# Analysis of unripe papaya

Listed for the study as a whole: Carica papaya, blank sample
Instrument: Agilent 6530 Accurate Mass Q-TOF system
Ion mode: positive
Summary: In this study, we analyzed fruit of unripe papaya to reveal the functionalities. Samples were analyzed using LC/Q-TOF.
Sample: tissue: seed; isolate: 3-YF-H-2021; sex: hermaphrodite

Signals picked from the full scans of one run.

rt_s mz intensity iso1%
101 140.912 1.4e3 -
102 267.927 1.8e3 -
102 257.936 3.4e3 -
102 186.962 2.1e3 -
102 234.179 2.0e3 -
102 293.179 2.1e3 -
102 99.969 1.4e3 -
103 88.945 1.2e3 -
103 142.959 1.4e3 -
103 307.193 1.5e3 -
104 218.146 1.4e3 -
104 157.168 1.2e3 -
104 96.961 1.3e3 -
104 128.952 1.2e3 -
105 310.166 3.9e3 22
105 188.174 3.5e3 -
105 158.001 1.8e3 -
105 218.143 1.6e3 -
105 153.949 1.3e3 -
105 113.963 1.2e3 -
105 84.080 2.0e3 -
105 273.141 1.4e3 -
105 276.157 1.3e3 -
105 123.593 2.1e3 -
105 145.142 2.0e3 -
105 131.088 1.8e3 -
105 146.081 1.7e3 -
105 243.098 1.4e3 -
105 264.106 2.5e3 -
105 257.195 2.3e3 -
105 209.093 1.2e3 -
106 350.225 2.1e3 -
106 114.072 1.9e3 -
106 129.101 1.6e3 -
106 97.028 1.2e3 -
106 291.153 3.5e3 31
106 142.083 1.2e3 -
106 218.101 3.3e3 -
106 170.089 2.5e3 -
106 471.215 2.3e3 29
